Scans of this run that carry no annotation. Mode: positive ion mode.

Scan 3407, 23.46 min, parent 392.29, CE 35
MZ = np.array([148.93, 150.07, 166.96, 167.97, 229.22, 260.25, 261.55, 278.01, 279.05, 280.02, 287.55, 295.24, 301.92, 304.17, 311.56, 329.42, 332.99, 346.08, 347.23, 348.12, 374.19, 379.78])
intensity = np.array([100, 48, 21, 16, 5, 6, 11, 4, 19, 50, 7, 6, 4, 4, 4, 6, 8, 6, 7, 7, 20, 4])

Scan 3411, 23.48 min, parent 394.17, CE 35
MZ = np.array([118.98, 137.03, 146.88, 166.73, 179.09, 196.39, 197.00, 209.04, 231.75, 234.02, 269.23, 289.60, 305.03, 310.91, 323.13, 329.13, 331.75, 340.79, 349.99, 358.65, 375.93, 377.10])
intensity = np.array([10, 10, 33, 3, 73, 20, 100, 5, 3, 3, 2, 4, 4, 6, 9, 3, 3, 4, 11, 13, 8, 4])

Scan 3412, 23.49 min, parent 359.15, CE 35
MZ = np.array([105.93, 130.99, 133.32, 148.29, 149.09, 161.08, 178.96, 197.11, 312.40, 314.36, 323.10, 340.49, 341.52])
intensity = np.array([3, 4, 2, 2, 11, 10, 76, 100, 3, 2, 3, 43, 10])

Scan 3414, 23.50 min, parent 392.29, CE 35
MZ = np.array([148.89, 149.97, 167.03, 168.14, 229.31, 260.24, 261.13, 261.78, 269.79, 279.03, 279.94, 327.36, 332.91, 338.41, 346.21, 346.89, 348.08, 374.15, 375.06])
intensity = np.array([100, 34, 22, 4, 2, 7, 5, 5, 3, 8, 20, 3, 3, 3, 6, 2, 6, 6, 7])

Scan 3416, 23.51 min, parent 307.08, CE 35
MZ = np.array([127.02, 143.94, 144.92, 174.24, 175.04, 189.03, 204.20, 210.99, 216.87, 219.11, 242.13, 246.66, 253.19, 257.02, 258.98, 261.02, 265.84, 271.13, 275.12, 288.06, 289.07, 289.95])
intensity = np.array([5, 4, 5, 8, 36, 5, 5, 4, 10, 4, 4, 4, 8, 12, 4, 26, 5, 14, 26, 14, 100, 4])

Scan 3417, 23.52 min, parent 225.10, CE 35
MZ = np.array([87.01, 118.97, 120.98, 160.94, 165.00, 179.00, 184.00, 188.99, 196.98, 207.04, 208.39, 209.04])
intensity = np.array([5, 4, 2, 3, 6, 6, 3, 4, 9, 100, 2, 7])

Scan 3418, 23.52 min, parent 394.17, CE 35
MZ = np.array([119.07, 137.04, 147.05, 151.05, 167.10, 179.12, 196.97, 208.93, 214.19, 231.36, 233.24, 304.02, 310.84, 322.94, 332.31, 340.80, 349.90, 358.79, 376.09, 385.17])
intensity = np.array([5, 15, 26, 2, 6, 49, 100, 2, 3, 3, 3, 4, 4, 6, 4, 5, 10, 4, 5, 2])

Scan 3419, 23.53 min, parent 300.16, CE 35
MZ = np.array([106.99, 119.01, 120.03, 121.06, 137.93, 182.07, 210.18, 226.18, 254.61, 255.32, 256.13, 258.86, 263.69, 264.39, 265.05, 269.32, 270.11, 272.20, 282.05, 282.96, 286.14, 300.30])
intensity = np.array([15, 3, 3, 2, 9, 4, 2, 3, 7, 8, 5, 9, 3, 3, 3, 10, 3, 10, 32, 35, 100, 3])

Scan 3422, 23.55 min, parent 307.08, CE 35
MZ = np.array([129.98, 130.96, 145.01, 162.92, 174.95, 183.15, 186.96, 215.13, 216.87, 235.04, 244.96, 248.18, 252.90, 257.07, 260.91, 263.09, 265.82, 270.88, 275.25, 288.62, 289.24, 298.80])
intensity = np.array([6, 9, 13, 8, 53, 7, 8, 6, 6, 9, 7, 8, 6, 6, 18, 11, 7, 12, 10, 47, 100, 24])

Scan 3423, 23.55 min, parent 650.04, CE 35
MZ = np.array([472.27, 488.12, 632.04])
intensity = np.array([36, 100, 40])

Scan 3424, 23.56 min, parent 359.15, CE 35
MZ = np.array([130.87, 133.06, 149.00, 151.12, 161.05, 178.99, 197.05, 299.12, 312.48, 314.42, 340.36, 341.34])
intensity = np.array([2, 4, 13, 5, 10, 81, 100, 3, 2, 2, 36, 15])

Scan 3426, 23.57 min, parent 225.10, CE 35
MZ = np.array([87.00, 104.90, 118.99, 120.96, 136.92, 147.08, 161.01, 164.96, 179.06, 181.03, 183.95, 188.95, 197.01, 207.02, 208.70])
intensity = np.array([4, 3, 4, 3, 4, 2, 3, 5, 8, 2, 4, 5, 12, 100, 13])

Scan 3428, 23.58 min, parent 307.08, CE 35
MZ = np.array([129.78, 133.04, 145.02, 174.43, 175.07, 182.95, 203.86, 216.75, 234.99, 242.77, 244.50, 247.12, 260.48, 261.19, 263.03, 265.12, 269.53, 271.07, 275.04, 288.45, 289.20, 298.60])
intensity = np.array([6, 4, 10, 5, 28, 5, 6, 9, 5, 6, 4, 24, 12, 26, 8, 7, 6, 14, 7, 31, 100, 8])

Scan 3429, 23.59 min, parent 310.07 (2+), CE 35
MZ = np.array([129.93, 131.00, 180.10, 181.06, 244.93, 263.14, 272.10, 277.97, 278.69, 292.18, 300.96, 301.83, 358.09, 359.05, 360.08, 385.04, 413.22, 488.44, 489.22, 490.15, 542.23, 543.16])
intensity = np.array([4, 94, 13, 9, 33, 5, 38, 54, 5, 7, 100, 6, 14, 87, 6, 5, 9, 21, 57, 5, 4, 15])

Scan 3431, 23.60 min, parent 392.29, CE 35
MZ = np.array([148.91, 150.11, 166.89, 168.01, 183.11, 216.13, 229.11, 237.22, 260.51, 261.51, 271.18, 279.33, 280.04, 332.30, 346.07, 347.50, 348.39, 351.21, 363.24, 364.32, 374.00, 375.15])
intensity = np.array([100, 56, 32, 24, 5, 3, 3, 3, 9, 14, 4, 13, 28, 3, 3, 7, 3, 3, 4, 3, 6, 12])

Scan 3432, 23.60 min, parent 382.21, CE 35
MZ = np.array([133.11, 137.11, 167.10, 169.86, 175.27, 181.10, 188.10, 192.46, 233.23, 249.49, 250.20, 280.29, 288.69, 316.17, 329.12, 335.94, 337.13, 345.98, 346.92, 354.75, 363.80, 365.10])
intensity = np.array([42, 33, 57, 40, 24, 21, 28, 29, 27, 46, 44, 31, 54, 32, 29, 59, 44, 61, 58, 29, 75, 100])

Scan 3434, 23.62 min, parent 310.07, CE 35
MZ = np.array([129.86, 130.92, 131.95, 163.00, 177.07, 179.95, 181.04, 234.08, 244.94, 245.60, 249.17, 250.96, 263.25, 264.09, 271.97, 272.65, 278.06, 291.00, 292.12, 300.97, 301.63])
intensity = np.array([5, 100, 2, 2, 2, 10, 7, 3, 40, 3, 2, 3, 3, 2, 35, 2, 55, 4, 8, 84, 9])

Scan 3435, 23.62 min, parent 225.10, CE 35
MZ = np.array([86.95, 105.02, 118.99, 120.94, 147.00, 160.98, 165.07, 178.97, 184.01, 188.96, 197.07, 206.93, 208.26, 209.08])
intensity = np.array([3, 3, 6, 2, 2, 4, 6, 11, 3, 5, 14, 100, 3, 8])

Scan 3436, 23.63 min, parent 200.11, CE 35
MZ = np.array([70.98, 82.02, 82.93, 94.96, 99.94, 111.02, 112.05, 125.98, 128.01, 130.04, 137.95, 151.93, 153.95, 154.96, 156.07, 158.80, 164.07, 170.11, 172.14, 182.22, 183.13, 191.05])
intensity = np.array([8, 6, 10, 6, 9, 10, 11, 6, 9, 6, 6, 7, 18, 15, 7, 83, 14, 7, 12, 100, 89, 17])

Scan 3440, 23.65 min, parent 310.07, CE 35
MZ = np.array([130.15, 130.96, 163.08, 177.21, 180.02, 180.93, 233.23, 234.32, 244.91, 245.64, 251.01, 263.24, 264.04, 268.84, 272.04, 272.68, 277.97, 278.61, 291.11, 292.10, 301.01, 301.68])
intensity = np.array([6, 100, 4, 3, 12, 10, 3, 3, 37, 3, 4, 3, 2, 3, 43, 3, 64, 3, 3, 13, 92, 8])

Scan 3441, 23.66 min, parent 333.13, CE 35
MZ = np.array([109.02, 137.06, 153.10, 171.03, 315.19])
intensity = np.array([2, 2, 8, 8, 100])

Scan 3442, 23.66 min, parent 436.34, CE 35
MZ = np.array([149.08, 279.07, 314.91, 346.62, 376.14, 377.02, 389.89, 391.12, 392.10, 405.24, 418.25])
intensity = np.array([3, 4, 3, 4, 9, 2, 8, 100, 3, 2, 12])

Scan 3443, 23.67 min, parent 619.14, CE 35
MZ = np.array([359.07, 373.12, 413.12, 431.28, 471.28, 487.30, 489.14, 543.43, 601.22])
intensity = np.array([68, 3, 2, 2, 4, 2, 100, 3, 24])

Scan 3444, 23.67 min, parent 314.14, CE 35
MZ = np.array([106.99, 117.04, 134.93, 174.06, 184.01, 240.09, 250.80, 251.74, 255.09, 261.08, 268.40, 269.06, 270.13, 271.25, 272.95, 278.39, 279.04, 285.14, 286.34, 296.10, 296.95, 300.13])
intensity = np.array([19, 4, 41, 4, 4, 3, 5, 3, 7, 4, 10, 31, 4, 14, 3, 11, 46, 10, 10, 100, 65, 19])

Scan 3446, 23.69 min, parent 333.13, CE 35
MZ = np.array([152.99, 171.00, 315.13])
intensity = np.array([8, 9, 100])

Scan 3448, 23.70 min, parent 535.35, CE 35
MZ = np.array([177.31, 265.04, 267.21, 281.06, 298.87, 310.14, 359.34, 391.21, 399.67, 401.18, 517.16, 518.65, 519.40])
intensity = np.array([3, 5, 16, 47, 2, 2, 3, 3, 5, 3, 4, 14, 100])

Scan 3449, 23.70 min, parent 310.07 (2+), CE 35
MZ = np.array([130.99, 162.95, 171.03, 180.00, 181.11, 189.10, 235.18, 245.10, 272.06, 272.72, 278.05, 278.68, 292.03, 293.09, 301.18, 359.07, 360.14, 413.13, 488.57, 489.19, 490.14, 543.09])
intensity = np.array([84, 13, 6, 11, 37, 6, 9, 31, 32, 8, 44, 9, 6, 11, 100, 80, 13, 13, 7, 56, 12, 16])

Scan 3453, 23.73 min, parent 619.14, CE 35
MZ = np.array([247.04, 355.07, 359.18, 373.18, 413.00, 470.92, 487.33, 489.19, 601.23])
intensity = np.array([3, 3, 63, 5, 7, 6, 3, 100, 14])

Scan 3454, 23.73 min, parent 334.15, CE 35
MZ = np.array([119.04, 137.04, 171.14, 171.97, 180.14, 280.94, 297.30, 297.92, 298.59, 315.61, 316.22])
intensity = np.array([5, 100, 4, 5, 3, 5, 9, 3, 34, 13, 55])

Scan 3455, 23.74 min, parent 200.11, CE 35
MZ = np.array([82.88, 83.90, 94.05, 98.11, 100.02, 107.16, 111.15, 112.10, 115.87, 121.93, 136.24, 137.14, 139.01, 140.10, 141.06, 143.94, 154.02, 158.33, 158.98, 164.04, 182.18, 183.13])
intensity = np.array([7, 13, 9, 6, 6, 7, 8, 13, 5, 11, 7, 6, 8, 6, 5, 8, 22, 15, 39, 6, 100, 54])

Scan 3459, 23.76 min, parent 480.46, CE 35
MZ = np.array([178.84, 183.27, 184.15, 305.31, 309.02, 309.82, 318.26, 319.09, 333.43, 359.25, 401.93, 404.06, 420.21, 432.84, 435.32, 436.04, 439.25, 443.99, 445.06, 450.03, 462.19, 463.37])
intensity = np.array([33, 30, 47, 59, 76, 72, 43, 23, 38, 37, 45, 22, 34, 54, 70, 48, 26, 27, 22, 37, 100, 63])

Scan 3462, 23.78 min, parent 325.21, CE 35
MZ = np.array([195.01, 212.18, 213.14, 268.17, 269.20, 283.18, 288.95, 307.11])
intensity = np.array([14, 3, 2, 65, 100, 2, 2, 11])

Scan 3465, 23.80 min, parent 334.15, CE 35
MZ = np.array([119.01, 137.05, 172.10, 287.90, 297.00, 297.70, 298.44, 299.07, 316.17])
intensity = np.array([3, 100, 6, 3, 5, 10, 37, 4, 20])

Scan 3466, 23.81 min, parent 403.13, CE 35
MZ = np.array([132.88, 221.16, 241.24, 259.01, 287.44, 296.22, 301.17, 305.55, 318.37, 322.46, 328.81, 331.49, 339.82, 340.53, 343.00, 359.24, 367.61, 368.39, 377.96, 379.10, 384.52, 385.24])
intensity = np.array([20, 18, 61, 15, 23, 21, 13, 15, 16, 17, 20, 13, 49, 100, 18, 20, 35, 14, 31, 18, 59, 65])

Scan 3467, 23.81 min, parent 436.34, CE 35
MZ = np.array([148.96, 260.75, 290.43, 356.33, 374.83, 376.04, 390.91, 418.20])
intensity = np.array([3, 3, 3, 2, 3, 4, 100, 4])

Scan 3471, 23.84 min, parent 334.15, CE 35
MZ = np.array([119.05, 136.95, 172.07, 203.02, 274.61, 280.86, 295.91, 297.06, 297.70, 298.42, 316.12])
intensity = np.array([6, 100, 3, 2, 2, 3, 2, 3, 2, 34, 20])

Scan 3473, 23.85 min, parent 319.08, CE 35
MZ = np.array([132.98, 157.12, 173.02, 179.09, 186.89, 196.42, 197.09, 199.03, 202.91, 213.15, 229.17, 233.03, 240.30, 257.23, 258.38, 273.02, 275.20, 277.64, 283.08, 289.14, 301.07, 310.09])
intensity = np.array([6, 31, 9, 14, 11, 9, 41, 5, 8, 6, 20, 7, 6, 9, 8, 35, 6, 9, 27, 9, 100, 25])

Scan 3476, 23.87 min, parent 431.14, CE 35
MZ = np.array([151.06, 269.05, 413.09])
intensity = np.array([13, 100, 3])

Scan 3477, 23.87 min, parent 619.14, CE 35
MZ = np.array([355.35, 359.11, 413.16, 471.13, 489.19, 490.26, 601.35])
intensity = np.array([2, 84, 4, 7, 100, 3, 23])

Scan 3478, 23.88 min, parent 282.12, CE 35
MZ = np.array([81.26, 91.23, 119.05, 169.79, 194.88, 200.02, 220.99, 222.03, 226.25, 236.11, 239.24, 240.10, 240.86, 246.05, 247.12, 250.66, 263.23, 264.16, 265.01, 266.00, 267.11, 268.11])
intensity = np.array([11, 10, 17, 25, 10, 79, 100, 88, 18, 41, 17, 11, 11, 17, 23, 17, 14, 95, 12, 77, 28, 17])

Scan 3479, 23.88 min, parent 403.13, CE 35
MZ = np.array([133.25, 147.01, 205.03, 218.73, 223.11, 241.12, 251.30, 254.25, 255.01, 273.28, 283.38, 284.95, 297.03, 304.83, 310.90, 328.16, 340.40, 341.21, 342.50, 357.03, 374.92, 385.06])
intensity = np.array([14, 8, 14, 9, 18, 62, 6, 13, 15, 8, 8, 7, 11, 12, 11, 16, 100, 17, 6, 28, 7, 60])

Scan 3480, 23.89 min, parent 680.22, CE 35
MZ = np.array([244.83, 281.29, 299.29, 364.59, 446.79, 453.81, 472.19, 492.12, 496.33, 512.15, 587.92, 636.12, 660.28, 661.93, 662.65, 670.97])
intensity = np.array([47, 73, 14, 43, 47, 58, 84, 29, 27, 30, 28, 63, 64, 96, 100, 26])

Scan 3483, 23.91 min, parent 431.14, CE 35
MZ = np.array([151.07, 269.13, 412.52, 413.34])
intensity = np.array([11, 100, 4, 3])

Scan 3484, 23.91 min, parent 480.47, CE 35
MZ = np.array([146.17, 166.15, 166.88, 178.91, 184.26, 307.35, 316.19, 316.96, 318.16, 319.20, 348.18, 379.30, 381.11, 382.17, 419.30, 420.96, 434.03, 435.29, 436.39, 444.74, 461.88, 463.19])
intensity = np.array([15, 40, 21, 16, 28, 21, 15, 21, 62, 34, 16, 18, 31, 17, 18, 27, 26, 78, 27, 21, 70, 100])

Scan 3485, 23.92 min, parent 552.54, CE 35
MZ = np.array([205.12, 239.24, 242.41, 257.99, 283.78, 292.82, 337.01, 354.73, 365.25, 384.21, 404.10, 405.07, 420.24, 422.39, 430.11, 437.30, 438.30, 466.97, 506.01, 533.94, 534.83])
intensity = np.array([33, 65, 50, 21, 47, 16, 74, 47, 62, 30, 26, 44, 100, 22, 52, 33, 59, 23, 21, 35, 87])

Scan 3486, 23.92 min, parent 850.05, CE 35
MZ = np.array([568.13, 652.20, 831.40])
intensity = np.array([100, 100, 76])

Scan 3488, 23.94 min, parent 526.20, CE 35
MZ = np.array([183.11, 184.33, 220.88, 252.15, 292.17, 301.97, 319.92, 334.25, 338.22, 342.81, 364.08, 371.43, 379.65, 407.99, 428.54, 491.32, 508.02])
intensity = np.array([100, 34, 20, 27, 21, 25, 20, 15, 17, 15, 49, 13, 21, 35, 19, 58, 22])

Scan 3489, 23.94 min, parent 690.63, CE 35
MZ = np.array([345.32, 424.64, 438.78, 528.00, 554.33, 592.24])
intensity = np.array([32, 100, 76, 91, 40, 46])

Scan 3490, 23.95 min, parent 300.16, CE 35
MZ = np.array([120.19, 120.94, 130.16, 138.07, 147.11, 200.02, 240.12, 246.94, 254.41, 255.10, 256.08, 257.70, 258.98, 262.73, 264.22, 271.68, 281.43, 282.09, 282.93, 284.27, 286.15])
intensity = np.array([7, 7, 2, 8, 4, 2, 2, 4, 5, 4, 9, 3, 4, 2, 4, 2, 8, 46, 48, 4, 100])

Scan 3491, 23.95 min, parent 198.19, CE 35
MZ = np.array([66.91, 69.00, 71.95, 79.02, 80.96, 82.97, 86.03, 93.02, 94.99, 97.01, 100.02, 106.97, 111.00, 114.02, 121.03, 125.05, 128.15, 135.02, 139.12, 163.02, 179.96, 180.98])
intensity = np.array([21, 49, 22, 19, 59, 99, 31, 58, 59, 100, 30, 73, 38, 32, 65, 18, 31, 18, 17, 26, 89, 17])

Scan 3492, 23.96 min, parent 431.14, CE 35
MZ = np.array([151.03, 269.09, 412.37, 413.15, 414.01])
intensity = np.array([12, 100, 3, 8, 2])

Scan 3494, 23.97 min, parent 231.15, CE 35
MZ = np.array([70.88, 114.93, 124.97, 127.04, 142.97, 170.99, 189.92, 195.06, 203.21, 213.03])
intensity = np.array([15, 3, 8, 3, 100, 12, 3, 3, 2, 20])

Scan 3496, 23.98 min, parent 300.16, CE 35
MZ = np.array([120.85, 136.98, 138.00, 202.24, 210.19, 217.52, 220.09, 253.79, 255.14, 259.01, 265.22, 272.32, 282.04, 283.05, 284.10, 286.12, 290.88])
intensity = np.array([11, 3, 4, 5, 4, 2, 3, 4, 12, 7, 3, 3, 67, 53, 4, 100, 5])

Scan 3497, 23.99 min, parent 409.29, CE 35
MZ = np.array([125.02, 211.36, 215.00, 237.07, 247.27, 253.11, 260.96, 271.02, 275.12, 291.08, 309.36, 319.23, 331.34, 333.02, 341.10, 348.94, 363.00, 368.22, 373.14, 380.47, 391.06, 391.85])
intensity = np.array([4, 7, 5, 13, 27, 4, 13, 5, 11, 26, 12, 6, 9, 5, 9, 14, 12, 5, 10, 4, 100, 13])

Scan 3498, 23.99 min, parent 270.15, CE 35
MZ = np.array([94.88, 121.12, 134.83, 151.98, 152.92, 163.04, 168.16, 171.85, 185.37, 202.96, 212.13, 224.96, 228.33, 229.24, 234.01, 239.99, 242.07, 251.01, 252.36, 253.04, 258.41, 260.94])
intensity = np.array([5, 12, 5, 16, 33, 7, 5, 11, 4, 5, 5, 17, 5, 14, 9, 11, 9, 14, 80, 100, 4, 6])

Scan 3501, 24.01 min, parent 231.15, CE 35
MZ = np.array([70.94, 114.94, 125.08, 127.01, 143.06, 171.01, 189.87, 195.10, 213.09])
intensity = np.array([18, 3, 7, 4, 100, 13, 3, 3, 17])

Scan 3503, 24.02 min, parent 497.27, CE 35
MZ = np.array([236.72, 293.01, 311.15, 321.18, 322.96, 335.06, 337.05, 364.33, 365.29, 369.54, 375.20, 379.06, 395.51, 408.99, 436.52, 443.24, 451.10, 452.66, 453.28, 469.72, 478.83, 479.45])
intensity = np.array([28, 5, 17, 10, 7, 29, 9, 7, 7, 10, 14, 17, 17, 6, 10, 6, 36, 10, 7, 6, 100, 11])

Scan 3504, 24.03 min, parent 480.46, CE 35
MZ = np.array([183.06, 230.26, 251.19, 280.36, 297.19, 305.17, 310.16, 317.98, 319.16, 362.19, 364.21, 364.95, 377.96, 385.32, 392.23, 404.26, 434.15, 434.98, 436.06, 451.25, 462.96, 471.37])
intensity = np.array([33, 14, 24, 14, 38, 21, 47, 25, 68, 27, 19, 18, 18, 22, 15, 13, 24, 14, 19, 17, 100, 25])

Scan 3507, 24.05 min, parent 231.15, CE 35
MZ = np.array([70.92, 114.88, 124.89, 126.99, 142.97, 171.04, 189.84, 195.10, 203.18, 213.08])
intensity = np.array([17, 5, 7, 4, 100, 13, 4, 2, 3, 20])

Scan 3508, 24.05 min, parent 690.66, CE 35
MZ = np.array([426.05, 471.01, 481.89, 498.04, 509.10, 510.32, 540.96, 561.33, 594.11, 634.33, 653.70, 672.72])
intensity = np.array([41, 69, 41, 89, 53, 63, 65, 100, 92, 97, 38, 29])

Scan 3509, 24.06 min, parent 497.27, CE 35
MZ = np.array([149.23, 162.98, 202.99, 237.16, 312.96, 314.91, 321.01, 322.79, 335.26, 348.99, 350.41, 363.14, 365.04, 378.94, 393.49, 421.24, 427.29, 443.30, 461.01, 478.43, 479.14, 488.49])
intensity = np.array([10, 9, 8, 20, 20, 22, 17, 15, 33, 13, 27, 17, 24, 78, 8, 10, 10, 12, 17, 31, 100, 36])

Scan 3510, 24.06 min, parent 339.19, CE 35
MZ = np.array([131.09, 133.07, 175.97, 177.11, 189.06, 190.92, 207.13, 221.10, 233.05, 243.00, 251.03, 254.95, 273.08, 277.15, 293.08, 294.91, 296.16, 303.21, 307.99, 311.20, 321.15, 330.35])
intensity = np.array([25, 28, 2, 100, 8, 3, 59, 7, 3, 3, 3, 2, 3, 8, 11, 5, 4, 8, 3, 6, 68, 5])

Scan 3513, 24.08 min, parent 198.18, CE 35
MZ = np.array([67.00, 68.93, 72.02, 78.91, 81.00, 82.99, 85.98, 93.03, 94.94, 97.01, 100.00, 107.06, 110.00, 111.05, 114.07, 121.03, 124.11, 125.07, 128.16, 156.12, 163.04, 180.08])
intensity = np.array([21, 43, 21, 18, 45, 97, 20, 41, 52, 100, 33, 55, 14, 24, 36, 53, 15, 25, 19, 14, 20, 53])

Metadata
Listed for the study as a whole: Petroselinum crispum, blank sample
Instrument: LTQ-FT (Thermo Fisher Scientific)
This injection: tissue: shoot; cultivar: Paramount; treatment: greenhouse grown, 15N labeled; organism: Petroselinum crispum
Dataset: LC-MS analysis of parsley
